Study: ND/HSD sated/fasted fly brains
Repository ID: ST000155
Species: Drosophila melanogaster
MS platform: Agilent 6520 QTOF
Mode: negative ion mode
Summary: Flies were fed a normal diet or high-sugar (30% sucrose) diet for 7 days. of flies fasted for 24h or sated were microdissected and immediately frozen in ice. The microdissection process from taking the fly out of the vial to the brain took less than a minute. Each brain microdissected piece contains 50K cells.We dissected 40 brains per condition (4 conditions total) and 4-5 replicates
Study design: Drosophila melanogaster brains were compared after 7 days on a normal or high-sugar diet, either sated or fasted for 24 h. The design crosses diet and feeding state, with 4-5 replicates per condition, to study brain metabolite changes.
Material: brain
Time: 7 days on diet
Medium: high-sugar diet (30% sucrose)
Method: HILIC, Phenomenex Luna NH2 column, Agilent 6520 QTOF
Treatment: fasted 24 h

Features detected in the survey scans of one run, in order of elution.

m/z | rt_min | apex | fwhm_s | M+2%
512.834 | 12.57 | 7.7e2 | 10 | -
434.859 | 12.57 | 7.3e2 | 22 | -
612.785 | 12.57 | 7.0e2 | 6 | -
392.861 | 12.58 | 9.5e2 | 8 | -
384.948 | 12.58 | 8.0e2 | 34 | -
183.006 | 12.58 | 7.6e2 | 33 | -
512.829 | 12.58 | 7.0e2 | 22 | -
360.989 | 12.58 | 7.0e2 | 16 | -
416.841 | 12.60 | 8.5e2 | 23 | -
344.863 | 12.60 | 8.2e2 | 10 | -
426.953 | 12.60 | 7.1e2 | 10 | -
280.902 | 12.60 | 6.8e2 | 11 | -
233.045 | 12.60 | 6.7e2 | 12 | -
178.979 | 12.60 | 6.5e2 | 27 | -
286.902 | 12.62 | 1.7e3 | 11 | -
310.881 | 12.62 | 1.5e3 | 29 | -
262.945 | 12.62 | 1.4e3 | 24 | -
173.957 | 12.62 | 1.3e3 | 15 | -
263.010 | 12.62 | 1.2e3 | 20 | -
164.971 | 12.62 | 1.2e3 | 42 | -
302.947 | 12.62 | 9.9e2 | 51 | -
434.856 | 12.62 | 9.1e2 | 43 | -
336.904 | 12.62 | 8.6e2 | 30 | -
257.048 | 12.62 | 8.3e2 | 24 | -
428.847 | 12.62 | 7.6e2 | 26 | -
162.961 | 12.62 | 7.1e2 | 34 | -
326.909 | 12.62 | 6.4e2 | 24 | -
222.930 | 12.63 | 1.4e3 | 24 | -
176.044 | 12.63 | 1.4e3 | 43 | -
155.944 | 12.63 | 6.8e2 | 14 | -
344.868 | 12.63 | 6.8e2 | 15 | -
233.924 | 12.63 | 6.4e2 | 13 | -
392.928 | 12.65 | 6.8e2 | 7 | -
233.042 | 12.68 | 6.6e2 | 5 | -
177.984 | 12.72 | 1.3e3 | 39 | -
127.001 | 12.72 | 7.9e2 | 50 | -
280.965 | 12.73 | 1.4e3 | 10 | -
174.952 | 12.73 | 1.0e3 | 12 | -
285.100 | 12.73 | 7.9e2 | 34 | -
238.957 | 12.73 | 7.4e2 | 31 | -
400.866 | 12.75 | 1.9e3 | 31 | -
440.943 | 12.75 | 6.6e2 | 25 | -
344.863 | 12.77 | 6.6e2 | 6 | -
456.836 | 12.80 | 9.5e2 | 49 | -
440.863 | 12.80 | 6.9e2 | 11 | -
178.982 | 12.80 | 6.9e2 | 27 | -
262.870 | 12.80 | 6.3e2 | 7 | -
416.841 | 12.83 | 1.0e3 | 24 | -
164.970 | 12.87 | 1.3e3 | 15 | -
310.928 | 12.87 | 9.4e2 | 22 | -
336.957 | 12.87 | 7.2e2 | 29 | -
350.868 | 12.88 | 1.6e3 | 64 | -
185.020 | 12.88 | 1.1e3 | 18 | -
180.950 | 12.88 | 9.1e2 | 12 | -
220.943 | 12.88 | 8.6e2 | 8 | -
235.180 | 12.88 | 7.7e2 | 24 | -
344.953 | 12.88 | 7.5e2 | 11 | -
208.070 | 12.88 | 7.0e2 | 8 | -
200.961 | 12.88 | 6.6e2 | 15 | -
286.906 | 12.90 | 1.4e3 | 5 | -
400.866 | 12.90 | 1.2e3 | 19 | -
345.009 | 12.90 | 1.2e3 | 14 | -
216.921 | 12.90 | 8.7e2 | 15 | -
158.951 | 12.90 | 8.3e2 | 12 | -
227.198 | 12.90 | 8.2e2 | 10 | -
257.044 | 12.92 | 7.0e2 | 21 | -
288.904 | 12.93 | 9.0e2 | 6 | -
344.867 | 12.93 | 7.1e2 | 10 | -
350.870 | 12.98 | 1.1e3 | 8 | -
180.944 | 13.03 | 8.6e2 | 9 | -
258.984 | 13.05 | 8.6e2 | 11 | -
230.924 | 13.07 | 1.2e3 | 15 | -
262.947 | 13.07 | 1.0e3 | 7 | -
288.897 | 13.08 | 6.5e2 | 9 | -
310.883 | 13.13 | 1.6e3 | 8 | -
286.970 | 13.17 | 1.0e3 | 12 | -
214.935 | 13.18 | 9.5e2 | 8 | -
256.912 | 13.18 | 7.2e2 | 11 | -
176.928 | 13.20 | 1.6e3 | 46 | -
968.001 | 13.20 | 1.1e3 | 161 | -
270.936 | 13.22 | 1.6e3 | 21 | -
222.926 | 13.22 | 1.2e3 | 41 | -
258.987 | 13.22 | 1.1e3 | 12 | -
217.004 | 13.22 | 9.4e2 | 10 | -
124.963 | 13.22 | 8.5e2 | 42 | -
94.981 | 13.23 | 1.9e3 | 42 | -
244.905 | 13.23 | 1.3e3 | 53 | -
164.966 | 13.23 | 1.3e3 | 7 | -
336.904 | 13.23 | 1.2e3 | 32 | -
158.950 | 13.23 | 1.1e3 | 35 | -
171.138 | 13.23 | 1.1e3 | 116 | -
238.902 | 13.23 | 9.4e2 | 15 | -
227.201 | 13.23 | 8.5e2 | 38 | -
208.934 | 13.23 | 8.4e2 | 19 | -
984.004 | 13.25 | 8.5e2 | 9 | -
198.910 | 13.25 | 8.3e2 | 18 | -
129.092 | 13.25 | 7.0e2 | 31 | -
220.941 | 13.27 | 6.6e2 | 23 | -
310.881 | 13.28 | 1.6e3 | 4 | -
115.076 | 13.28 | 1.1e3 | 17 | -
